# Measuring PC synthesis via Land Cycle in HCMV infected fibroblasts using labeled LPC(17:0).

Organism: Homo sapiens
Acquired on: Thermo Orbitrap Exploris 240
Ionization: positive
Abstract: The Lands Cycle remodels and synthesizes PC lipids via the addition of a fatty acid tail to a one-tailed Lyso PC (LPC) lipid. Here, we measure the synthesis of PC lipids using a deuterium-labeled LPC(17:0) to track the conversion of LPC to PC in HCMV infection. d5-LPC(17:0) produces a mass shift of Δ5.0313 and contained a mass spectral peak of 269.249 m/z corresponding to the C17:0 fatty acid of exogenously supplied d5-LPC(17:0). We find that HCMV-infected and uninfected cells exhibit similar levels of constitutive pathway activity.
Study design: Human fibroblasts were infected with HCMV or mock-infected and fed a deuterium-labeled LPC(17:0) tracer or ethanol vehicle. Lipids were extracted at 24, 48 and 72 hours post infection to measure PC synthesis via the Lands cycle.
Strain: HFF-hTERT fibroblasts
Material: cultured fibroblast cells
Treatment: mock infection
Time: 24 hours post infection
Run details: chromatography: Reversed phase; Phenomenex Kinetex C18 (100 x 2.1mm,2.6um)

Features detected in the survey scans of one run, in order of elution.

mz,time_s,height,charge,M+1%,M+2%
513.843,51,9.6e4,-,-,-
658.511,88,6.8e4,-,-,-
542.594,88,6.6e4,-,-,-
370.741,89,7.9e4,-,-,-
794.595,89,6.8e4,-,-,-
548.611,89,1.9e5,-,-,-
430.697,89,1.6e5,-,-,-
488.655,89,1.6e5,-,-,-
256.821,89,1.4e5,-,-,-
372.738,89,1.2e5,-,-,-
610.564,89,9.2e4,-,-,-
254.824,89,8.9e4,-,-,-
457.716,89,8.0e4,-,-,-
1278.334,89,7.2e4,-,-,-
752.710,89,7.2e4,-,-,-
515.674,89,6.9e4,-,-,-
716.470,89,6.2e4,-,-,-
951.363,89,5.5e4,-,-,-
985.335,89,5.5e4,-,-,-
777.487,90,2.8e5,1,17,86
775.490,90,2.8e5,-,-,-
1310.061,90,2.3e5,-,-,-
774.529,90,2.1e5,-,-,-
767.577,90,1.8e5,-,-,-
762.622,90,1.3e5,-,-,-
896.363,90,1.2e5,-,-,-
764.619,90,1.1e5,-,-,-
763.582,90,9.4e4,-,-,-
757.666,90,9.4e4,-,-,-
811.459,90,9.0e4,-,-,-
804.506,90,8.5e4,-,-,-
1283.287,90,8.5e4,-,-,-
759.663,90,8.1e4,-,-,-
726.481,90,7.7e4,-,-,-
927.376,90,7.5e4,-,-,-
428.700,90,7.5e4,-,-,-
1074.234,90,7.4e4,-,-,-
766.615,90,7.4e4,-,-,-
812.421,90,6.7e4,-,-,-
635.586,90,6.3e4,-,-,-
778.523,90,6.2e4,-,-,-
689.550,90,5.8e4,-,-,-
772.532,90,2.8e5,-,-,-
1308.064,90,2.3e5,-,-,-
958.315,90,2.1e5,-,-,-
898.360,90,1.4e5,-,-,-
1301.111,90,1.3e5,-,-,-
1304.071,90,1.3e5,-,-,-
838.405,90,1.2e5,-,-,-
902.354,90,1.1e5,-,-,-
781.445,90,9.8e4,-,-,-
1290.241,90,9.3e4,-,-,-
633.589,90,8.1e4,-,-,-
1041.296,90,6.0e4,-,-,-
797.554,90,5.7e4,-,-,-
778.449,91,2.0e5,-,-,-
781.481,91,1.5e5,-,-,-
550.608,91,1.2e5,-,-,-
760.625,91,1.1e5,-,-,-
668.522,91,9.7e4,-,-,-
1335.084,91,7.4e4,-,-,-
258.818,91,7.2e4,-,-,-
750.713,91,6.4e4,-,-,-
799.551,91,6.2e4,-,-,-
1368.021,91,6.0e4,-,-,-
894.366,91,5.9e4,-,-,-
761.660,91,5.7e4,-,-,-
1318.221,91,5.7e4,-,-,-
813.420,91,5.6e4,-,-,-
765.579,92,1.7e5,-,-,-
608.567,92,1.6e5,-,-,-
664.529,92,1.4e5,-,-,-
769.573,92,1.4e5,-,-,-
1303.108,92,1.4e5,-,-,-
768.538,92,1.3e5,-,-,-
1298.152,92,1.2e5,-,-,-
1288.244,92,1.1e5,-,-,-
1307.105,92,1.1e5,-,-,-
1014.278,92,9.5e4,-,-,-
1291.202,92,9.1e4,-,-,-
755.668,92,8.9e4,-,-,-
983.337,92,8.8e4,-,-,-
771.571,92,8.7e4,-,-,-
552.605,92,7.1e4,-,-,-
758.627,92,7.0e4,-,-,-
1285.285,92,6.8e4,-,-,-
486.658,92,6.3e4,-,-,-
867.420,92,6.2e4,-,-,-
1292.237,92,6.1e4,-,-,-
836.407,92,5.9e4,-,-,-
459.713,92,5.9e4,-,-,-
1327.171,92,5.7e4,-,-,-
782.443,92,5.6e5,1,12,84
780.446,92,4.7e5,-,-,-
786.437,92,2.4e5,-,-,-
770.535,92,2.1e5,-,-,-
956.318,92,1.9e5,-,-,-
606.570,92,1.9e5,-,-,-
432.694,92,1.6e5,-,-,-
840.401,92,1.5e5,1,32,106
773.493,92,1.4e5,-,-,-
1016.274,92,1.4e5,-,-,-
722.487,92,1.4e5,1,52,82
1293.198,92,1.3e5,-,-,-
604.573,92,1.2e5,-,-,-
809.461,92,1.2e5,-,-,-
1300.150,92,1.1e5,-,-,-
1018.271,92,9.7e4,-,-,-
1302.148,92,8.7e4,-,-,-
1286.246,92,8.5e4,-,-,-
1020.269,92,8.4e4,-,-,-
811.422,92,7.7e4,-,-,-
1280.330,92,7.3e4,-,-,-
1302.074,92,7.1e4,-,-,-
923.382,92,6.8e4,-,-,-
691.547,92,6.7e4,-,-,-
754.462,92,6.5e4,-,-,-
925.379,92,6.1e4,-,-,-
517.671,92,6.0e4,-,-,-
754.708,92,5.9e4,-,-,-
1279.294,92,5.9e4,-,-,-
1304.144,92,5.7e4,-,-,-
1306.067,93,2.0e5,-,-,-
490.652,93,1.8e5,-,-,-
1312.058,93,1.6e5,-,-,-
960.312,93,1.4e5,-,-,-
788.434,93,1.2e5,-,-,-
492.649,93,1.2e5,-,-,-
520.333,93,1.1e5,-,-,-
374.735,93,9.9e4,-,-,-
807.464,93,9.8e4,-,-,-
1295.196,93,9.5e4,-,-,-
1299.114,93,8.5e4,-,-,-
662.532,93,8.4e4,-,-,-
564.359,93,7.8e4,-,-,-
1333.088,93,7.6e4,-,-,-
1132.191,93,7.4e4,-,-,-
1294.160,93,7.1e4,-,-,-
355.063,93,6.9e4,-,-,-
1289.206,93,6.8e4,-,-,-
1366.023,93,6.7e4,-,-,-
573.633,93,6.4e4,-,-,-
792.598,93,5.7e4,-,-,-
1323.176,93,5.6e4,-,-,-
1281.291,93,5.6e4,-,-,-
546.614,94,1.4e5,-,-,-
776.526,94,1.3e5,-,-,-
234.134,94,1.1e5,-,-,-
904.351,94,9.8e4,-,-,-
388.254,94,9.4e4,-,-,-
344.228,94,8.5e4,-,-,-
962.309,94,8.3e4,-,-,-
1297.193,94,8.3e4,-,-,-
844.395,94,8.2e4,-,-,-
953.361,94,6.7e4,-,-,-
1331.091,94,5.8e4,-,-,-
666.525,94,1.7e5,-,-,-
1305.106,94,1.3e5,-,-,-
954.322,94,1.2e5,-,-,-
1314.054,94,1.0e5,-,-,-
1296.156,94,9.8e4,-,-,-
434.691,94,9.0e4,-,-,-
783.478,94,6.6e4,-,-,-
399.757,94,6.5e4,-,-,-
1043.293,94,5.9e4,-,-,-
1012.280,94,5.7e4,-,-,-
1337.080,94,5.6e4,-,-,-
900.357,95,1.6e5,-,-,-
266.139,95,8.9e4,-,-,-
631.592,95,7.3e4,-,-,-
575.630,95,6.7e4,-,-,-
335.106,96,1.6e5,1,21,-
217.104,96,1.2e5,-,-,-
304.927,96,1.0e5,-,-,-
476.307,96,7.5e4,-,-,-
432.280,96,7.0e4,-,-,-
805.467,96,6.1e4,-,-,-
216.923,96,5.9e4,-,-,-
210.110,97,1.1e5,-,-,-
357.088,97,6.7e4,-,-,-
322.937,97,1.1e5,-,-,-
802.508,97,6.9e4,-,-,-
345.010,97,6.0e4,-,-,-
425.084,98,8.8e4,-,-,-
776.452,98,5.7e4,-,-,-
238.141,99,8.8e4,-,-,-
513.137,99,5.5e4,-,-,-
276.986,99,2.3e5,-,-,-
469.111,99,2.2e5,-,-,-
262.970,99,1.9e5,-,-,-
309.126,99,1.4e5,1,24,-
248.955,99,1.4e5,-,-,-
353.117,99,9.7e4,-,-,-
451.019,99,6.2e4,-,-,-
267.033,100,1.4e5,-,-,-
257.100,100,1.3e5,-,-,-
239.089,100,9.6e4,-,-,-
211.094,100,8.0e4,-,-,-
423.214,100,7.7e4,-,-,-
413.266,100,7.3e4,-,-,-
